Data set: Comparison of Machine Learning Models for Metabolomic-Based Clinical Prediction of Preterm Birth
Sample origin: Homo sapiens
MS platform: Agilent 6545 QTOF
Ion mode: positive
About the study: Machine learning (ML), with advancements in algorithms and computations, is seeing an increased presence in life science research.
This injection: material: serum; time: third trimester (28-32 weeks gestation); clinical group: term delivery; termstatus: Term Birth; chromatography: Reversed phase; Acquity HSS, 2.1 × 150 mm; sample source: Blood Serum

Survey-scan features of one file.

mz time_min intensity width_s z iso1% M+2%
247.177 7.64 1.5e3 3 - - -
288.288 7.64 1.4e3 4 - - -
213.095 7.64 9.2e2 4 - - -
245.096 7.65 4.6e3 4 1 15 -
421.181 7.65 2.0e3 4 1 24 -
367.171 7.65 1.7e3 5 1 22 -
369.225 7.65 1.5e3 9 1 28 -
505.333 7.66 3.7e3 7 1 26 -
172.169 7.66 2.1e3 4 1 13 -
231.096 7.66 1.0e3 4 - - -
133.557 7.66 1.9e3 3 - - -
249.109 7.66 1.1e3 4 - - -
286.143 7.67 2.4e3 3 1 22 -
284.221 7.68 8.2e2 4 - - -
98.096 7.69 3.8e3 4 - - -
277.140 7.69 2.7e3 5 1 20 -
267.156 7.69 1.2e3 8 - - -
186.091 7.69 1.1e3 6 - - -
349.161 7.69 8.9e2 9 - - -
315.215 7.70 5.5e3 7 1 17 -
191.125 7.70 1.3e3 3 - - -
285.167 7.70 1.1e3 5 - - -
289.141 7.71 2.4e3 4 1 18 -
206.118 7.71 8.6e2 5 - - -
203.104 7.71 2.4e3 4 1 16 -
181.122 7.71 1.7e3 4 - - -
228.195 7.72 5.6e3 9 1 14 -
519.291 7.72 1.6e3 4 1 34 -
288.645 7.72 1.0e3 4 - - -
279.156 7.73 6.1e3 5 1 16 -
229.263 7.73 1.9e3 6 - - -
268.188 7.73 1.8e3 9 - - -
395.202 7.73 1.5e3 5 1 23 -
397.182 7.73 1.4e3 6 - - -
231.062 7.73 2.0e3 4 - - -
163.038 7.73 8.5e2 4 - - -
304.283 7.74 4.2e3 3 1 15 -
297.130 7.74 3.7e3 4 1 16 -
237.145 7.74 2.7e3 5 1 15 -
253.140 7.74 2.3e3 4 1 15 -
263.124 7.74 9.6e2 9 - - -
423.197 7.74 2.4e3 5 1 22 -
271.189 7.75 5.5e3 3 1 13 -
289.200 7.75 5.0e3 4 1 13 -
208.133 7.75 2.5e3 4 1 13 -
184.590 7.75 2.0e3 3 2 21 -
333.164 7.75 1.7e3 5 1 21 -
287.171 7.75 1.0e3 4 - - -
327.147 7.75 8.2e2 3 - - -
164.077 7.76 9.8e2 4 - - -
180.102 7.76 9.2e2 4 - - -
441.208 7.77 1.4e3 4 1 26 -
329.194 7.78 1.4e3 4 - - -
255.167 7.79 6.4e3 4 1 11 -
363.213 7.79 2.1e3 4 1 21 -
448.296 7.80 1.2e3 14 - - -
160.956 7.80 9.3e2 85 - - -
286.273 7.80 1.8e3 9 - - -
172.169 7.82 2.1e3 4 - - -
214.252 7.82 9.1e2 9 - - -
263.161 7.83 4.0e3 8 - - -
394.218 7.83 2.5e3 7 1 27 -
283.151 7.83 2.5e3 8 1 17 -
235.130 7.83 1.8e3 5 1 19 -
339.176 7.83 2.4e3 5 1 19 -
313.161 7.83 1.7e3 4 1 25 -
255.065 7.83 1.3e3 4 - - -
281.172 7.85 3.1e3 10 1 18 -
405.187 7.85 1.1e3 4 - - -
180.136 7.85 3.1e3 4 1 9 -
391.208 7.85 2.7e3 5 1 19 -
304.283 7.86 4.9e3 4 1 15 -
250.114 7.86 2.1e3 5 2 31 -
351.214 7.86 1.2e3 5 - - -
461.272 7.86 8.0e2 4 1 44 -
251.124 7.86 2.1e3 6 1 13 -
247.166 7.86 1.9e3 4 1 20 -
443.262 7.86 9.3e2 3 - - -
253.176 7.87 1.5e3 5 - - -
601.364 7.87 1.2e3 10 2 66 -
359.181 7.87 8.2e2 14 - - -
579.362 7.87 2.0e3 11 1 24 -
411.197 7.87 1.9e3 4 1 19 -
423.197 7.87 1.8e3 8 1 24 -
393.187 7.87 1.0e3 6 - - -
200.164 7.87 9.4e2 4 - - -
209.114 7.88 1.2e3 11 - - -
557.840 7.88 1.1e3 9 - - -
377.192 7.88 8.1e2 7 - - -
535.338 7.89 3.2e3 11 - - -
337.161 7.89 1.4e3 5 - - -
491.313 7.89 4.3e3 11 1 22 -
404.268 7.89 1.1e3 12 - - -
623.390 7.89 1.1e3 13 1 30 -
579.853 7.89 8.2e2 11 - - -
262.177 7.90 8.2e2 4 - - -
557.338 7.90 1.9e3 11 - - -
536.339 7.90 8.6e2 11 - - -
535.827 7.91 1.2e3 11 - - -
289.139 7.91 8.9e2 6 - - -
89.507 7.91 2.5e3 122 - - -
344.182 7.91 1.1e3 4 - - -
343.174 7.91 1.0e3 3 - - -
227.163 7.91 8.3e2 4 - - -
322.200 7.92 3.0e3 3 1 20 -
295.150 7.92 1.5e3 12 - - -
162.578 7.92 7.9e2 3 - - -
367.171 7.92 2.4e3 4 - - -
469.788 7.92 1.4e3 10 - - -
491.801 7.92 1.4e3 9 - - -
320.183 7.92 1.2e3 5 - - -
488.821 7.92 8.5e2 10 2 50 -
447.289 7.93 6.2e3 11 - - -
513.312 7.93 2.5e3 11 2 56 -
442.335 7.93 8.2e2 12 - - -
309.166 7.94 2.4e3 4 - - -
315.213 7.95 3.7e3 5 1 17 -
175.024 7.95 9.9e2 5 - - -
359.239 7.95 4.0e3 8 1 17 -
178.013 7.95 3.6e3 4 2 24 -
633.254 7.95 2.5e3 3 1 33 -
171.027 7.95 1.2e3 4 - - -
319.988 7.95 9.2e2 4 - - -
324.249 7.95 8.9e2 3 - - -
219.047 7.96 5.0e3 4 1 12 -
150.016 7.96 4.7e3 4 - - -
179.014 7.96 3.8e3 4 2 26 -
302.999 7.96 3.6e3 3 1 13 -
180.963 7.96 2.9e3 4 - - -
469.286 7.96 2.8e3 11 - - -
150.513 7.96 1.6e3 4 - - -
236.073 7.96 1.6e3 5 - - -
180.012 7.96 1.5e3 3 2 24 -
459.067 7.96 1.4e3 4 1 27 -
239.019 7.96 9.5e2 3 - - -
347.040 7.96 3.4e3 2 2 39 -
129.001 7.96 2.2e3 4 - - -
158.519 7.96 1.6e3 5 2 31 -
162.038 7.97 1.4e3 5 2 30 -
224.073 7.97 9.8e2 4 - - -
447.775 7.98 1.2e3 10 - - -
325.161 7.98 1.0e3 28 - - -
286.273 7.99 4.4e3 4 1 15 -
367.210 7.99 2.9e3 4 1 19 -
270.205 7.99 2.5e3 4 - - -
379.207 7.99 2.2e3 5 1 19 -
298.200 7.99 1.1e3 4 - - -
323.181 7.99 1.0e3 24 - - -
385.182 7.99 1.0e3 4 - - -
385.221 7.99 4.3e3 4 1 16 -
289.176 7.99 1.4e3 5 - - -
402.247 7.99 1.0e3 4 - - -
250.060 7.99 7.9e2 4 - - -
172.169 8.00 5.9e3 4 1 11 -
212.088 8.00 1.4e3 5 2 22 -
301.251 8.00 8.8e2 4 - - -
309.202 8.00 8.7e2 12 - - -
425.260 8.01 2.1e3 12 2 45 -
381.232 8.01 9.1e2 12 - - -
147.030 8.01 1.2e3 130 - - -
272.220 8.01 8.1e2 3 - - -
294.203 8.02 2.4e3 3 - - -
205.120 8.02 1.2e3 4 - - -
249.205 8.02 9.0e2 5 - - -
251.161 8.02 1.9e3 6 - - -
273.145 8.02 1.3e3 8 1 20 -
249.145 8.03 3.2e3 10 - - -
255.158 8.03 2.9e3 4 1 14 -
413.136 8.03 2.3e3 9 - - -
343.188 8.03 9.5e2 18 - - -
241.169 8.03 1.0e3 3 - - -
397.182 8.05 1.1e3 6 - - -
125.986 8.06 3.9e3 121 - - -
225.147 8.06 1.2e3 4 - - -
272.258 8.07 1.6e3 4 - - -
369.187 8.07 1.2e3 4 - - -
247.129 8.07 2.2e3 5 1 14 -
332.182 8.08 9.4e2 5 - - -
275.184 8.08 8.9e2 4 - - -
461.270 8.08 8.2e2 10 - - -
223.130 8.08 8.0e2 12 - - -
209.153 8.08 2.0e3 5 - - -
289.140 8.09 4.2e3 4 1 14 -
261.109 8.09 1.2e3 5 - - -
353.192 8.10 2.5e3 6 1 15 -
403.262 8.10 1.0e3 3 - - -
122.964 8.10 8.8e2 95 - - -
311.182 8.11 2.0e3 5 1 17 -
307.186 8.11 2.3e3 4 1 19 -
403.246 8.11 1.1e3 5 - - -
199.169 8.12 1.0e3 4 - - -
417.244 8.13 1.0e3 8 - - -
61.007 8.13 8.1e2 80 - - -
267.119 8.13 9.6e2 6 - - -
425.212 8.14 2.8e3 4 1 22 -
265.104 8.15 6.4e3 4 1 10 -
381.150 8.15 1.9e3 6 1 24 -
330.166 8.15 8.8e2 5 - - -
142.976 8.16 1.2e3 119 - - -
156.578 8.16 1.0e3 3 - - -
